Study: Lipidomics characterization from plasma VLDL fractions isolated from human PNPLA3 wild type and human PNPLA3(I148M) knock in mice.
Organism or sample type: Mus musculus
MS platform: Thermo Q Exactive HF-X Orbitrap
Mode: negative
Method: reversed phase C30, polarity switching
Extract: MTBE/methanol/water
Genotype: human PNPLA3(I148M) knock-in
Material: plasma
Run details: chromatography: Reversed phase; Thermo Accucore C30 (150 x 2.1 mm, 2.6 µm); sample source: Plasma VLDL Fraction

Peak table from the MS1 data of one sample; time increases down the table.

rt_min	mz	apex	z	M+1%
18.03	344.0911	6.4e4	-	-
18.05	224.9315	1.5e5	-	-
18.05	315.1034	7.3e4	-	-
18.06	652.8283	7.3e4	-	-
18.08	770.9612	1.2e5	-	-
18.08	610.8425	7.9e4	-	-
18.08	218.0780	6.7e4	-	-
18.08	427.1564	6.2e4	-	-
18.09	219.0984	8.5e4	-	-
18.09	510.4975	5.9e4	-	-
18.11	840.9461	1.0e5	-	-
18.11	554.8740	9.6e4	-	-
18.11	568.8928	8.3e4	-	-
18.11	719.5873	8.1e4	-	-
18.11	552.9431	7.4e4	-	-
18.11	576.8823	6.2e4	-	-
18.11	455.4114	6.2e4	-	-
18.11	642.8083	6.0e4	-	-
18.11	582.9083	5.5e4	-	-
18.11	556.8715	5.0e4	-	-
18.12	357.1157	1.0e5	-	-
18.12	306.9196	9.2e4	-	-
18.12	565.5571	7.1e4	-	-
18.12	484.9549	6.8e4	-	-
18.12	467.9480	5.3e4	-	-
18.14	247.9834	9.9e4	-	-
18.14	482.9574	5.5e4	-	-
18.15	248.7296	1.2e5	-	-
18.15	497.4589	5.1e4	-	-
18.17	371.1687	7.9e4	-	-
18.17	386.1302	7.1e4	-	-
18.18	224.9291	1.1e5	-	-
18.18	238.9319	8.9e4	-	-
18.21	427.9715	9.4e4	-	-
18.21	250.1608	8.6e4	-	-
18.21	247.7947	6.5e4	-	-
18.22	362.9416	1.1e5	-	-
18.22	455.1517	1.1e5	-	-
18.22	315.0819	7.7e4	-	-
18.22	385.9392	4.9e4	-	-
18.24	372.1272	8.1e4	-	-
18.25	253.0893	6.8e4	-	-
18.25	208.0492	5.9e4	-	-
18.25	540.5084	5.7e4	-	-
18.27	273.1206	8.3e4	-	-
18.27	920.9520	7.5e4	-	-
18.27	346.9976	6.3e4	-	-
18.28	357.1159	1.1e5	-	-
18.28	294.1794	7.3e4	-	-
18.28	457.1668	6.2e4	-	-
18.31	859.6918	8.0e4	-	-
18.31	390.8708	7.8e4	-	-
18.31	731.6224	7.5e4	-	-
18.31	239.9028	6.0e4	-	-
18.33	496.4828	9.9e4	-	-
18.33	306.9194	9.3e4	-	-
18.33	218.0780	9.3e4	-	-
18.33	365.1352	7.0e4	-	-
18.34	278.1110	1.0e5	-	-
18.34	556.5014	9.6e4	-	-
18.34	439.8893	8.7e4	-	-
18.34	238.9318	6.5e4	-	-
18.34	311.0477	6.1e4	-	-
18.34	793.6291	5.5e4	-	-
18.36	249.0099	1.4e5	-	-
18.36	399.9601	9.5e4	-	-
18.36	482.4664	7.4e4	-	-
18.36	301.5255	6.9e4	-	-
18.37	539.5050	1.5e5	-	-
18.37	245.9890	8.8e4	-	-
18.37	624.8598	8.2e4	-	-
18.37	375.1642	8.1e4	-	-
18.37	315.1034	6.2e4	-	-
18.39	342.0535	6.9e4	-	-
18.39	610.8430	5.8e4	-	-
18.40	238.0077	7.0e4	-	-
18.41	248.9372	1.6e5	-	-
18.41	247.9832	8.3e4	-	-
18.41	208.0493	7.1e4	-	-
18.43	403.1588	7.9e4	-	-
18.43	428.1019	7.3e4	-	-
18.43	513.4519	5.0e4	-	-
18.43	228.9638	4.9e4	-	-
18.44	224.9318	1.5e5	-	-
18.44	991.9036	1.1e5	-	-
18.44	328.9043	7.9e4	-	-
18.44	560.8758	7.6e4	-	-
18.46	213.0991	8.3e4	-	-
18.47	1029.8693	1.2e5	-	-
18.47	367.9070	8.4e4	-	-
18.47	485.4206	6.2e4	-	-
18.49	248.7295	1.4e5	-	-
18.49	1079.8588	1.2e5	-	-
18.49	249.2141	9.2e4	-	-
18.49	425.4003	8.3e4	-	-
18.49	374.9071	5.8e4	-	-
18.50	203.0206	9.2e4	-	-
18.50	582.9095	8.8e4	-	-
18.50	208.0725	7.7e4	-	-
18.50	455.4113	6.6e4	-	-
18.52	202.9179	1.2e5	-	-
18.52	344.0908	8.2e4	-	-
18.52	524.5127	7.2e4	-	-
18.52	772.9598	7.0e4	-	-
18.52	543.0274	5.6e4	-	-
18.53	538.9266	1.0e5	-	-
18.53	337.9063	8.3e4	-	-
18.53	428.9639	5.6e4	-	-
18.55	920.9533	8.0e4	-	-
18.55	640.8100	6.8e4	-	-
18.55	323.0364	5.1e4	-	-
18.56	264.9344	9.5e4	-	-
18.59	709.6473	9.9e4	-	-
18.59	313.0466	9.6e4	-	-
18.59	285.9092	8.4e4	-	-
18.59	525.4708	8.1e4	-	-
18.59	534.9314	6.6e4	-	-
18.61	315.0820	8.5e4	-	-
18.62	260.9161	1.1e5	-	-
18.62	762.6023	1.0e5	-	-
18.62	238.9319	9.6e4	-	-
18.62	467.9481	8.8e4	-	-
18.62	207.9309	8.3e4	-	-
18.62	250.1605	8.0e4	-	-
18.62	304.9145	6.6e4	-	-
18.62	458.8951	5.7e4	-	-
18.63	317.9657	9.9e4	-	-
18.63	482.9576	8.3e4	-	-
18.63	553.5217	7.1e4	-	-
18.65	756.9452	1.2e5	-	-
18.65	209.1544	1.0e5	-	-
18.65	357.1159	9.9e4	-	-
18.65	550.8805	9.2e4	-	-
18.65	584.5335	8.1e4	-	-
18.65	235.9193	6.9e4	-	-
18.65	315.1425	4.8e4	-	-
18.66	278.1110	1.3e5	-	-
18.66	457.1672	6.7e4	-	-
18.66	241.0944	5.5e4	-	-
18.66	301.0765	5.0e4	-	-
18.68	342.0533	7.6e4	-	-
18.68	208.0726	7.6e4	-	-
18.68	623.6000	6.3e4	-	-
18.69	560.8766	1.0e5	-	-
18.69	390.8708	7.2e4	-	-
18.69	231.0486	6.4e4	-	-
18.71	356.9011	1.2e5	-	-
18.71	225.8971	1.2e5	-	-
18.71	367.9078	8.6e4	-	-
18.71	358.0866	8.6e4	-	-
18.71	328.9044	7.6e4	-	-
18.71	236.1057	6.8e4	-	-
18.72	262.9897	7.8e4	-	-
18.72	439.8890	7.3e4	-	-
18.72	602.8536	6.8e4	-	-
18.74	656.8230	1.1e5	-	-
18.74	579.5732	6.6e4	-	-
18.74	793.6300	5.7e4	-	-
18.75	249.0094	1.3e5	-	-
18.75	375.1644	7.9e4	-	-
18.75	212.9878	6.2e4	-	-
18.75	229.1079	6.0e4	-	-
18.77	414.1248	9.2e4	-	-
18.77	550.8807	8.5e4	-	-
18.77	640.8097	7.9e4	-	-
18.77	524.5134	5.9e4	-	-
18.78	250.1602	7.9e4	-	-
18.80	582.8824	7.7e4	-	-
18.83	236.9298	1.8e5	-	-
18.83	212.9106	1.6e5	-	-
18.83	552.9424	8.5e4	-	-
18.83	208.0495	7.4e4	-	-
18.84	386.1300	9.5e4	-	-
18.84	455.1518	9.3e4	-	-
18.84	262.1236	6.9e4	-	-
18.84	483.4425	6.3e4	-	-
18.84	543.0282	5.4e4	-	-
18.85	248.8283	1.1e5	-	-
18.85	568.8926	8.6e4	-	-
18.85	719.5874	7.4e4	-	-
18.85	344.0910	6.9e4	-	-
18.85	411.3854	6.7e4	-	-
18.85	213.0991	6.5e4	-	-
18.85	758.9431	6.4e4	-	-
18.85	610.8427	5.6e4	-	-
18.87	840.9462	9.5e4	-	-
18.87	264.9346	8.2e4	-	-
18.87	513.4519	6.3e4	-	-
18.88	230.0976	9.6e4	-	-
18.88	425.4008	8.6e4	-	-
18.88	457.1671	7.3e4	-	-
18.88	253.0893	7.3e4	-	-
18.88	500.9067	7.2e4	-	-
18.88	743.5960	6.6e4	-	-
18.90	509.4943	2.0e5	1	41
18.90	756.9459	8.5e4	-	-
18.93	624.8599	7.6e4	-	-
18.93	582.9087	5.5e4	-	-
18.94	249.2140	1.1e5	-	-
18.94	639.5934	7.5e4	-	-
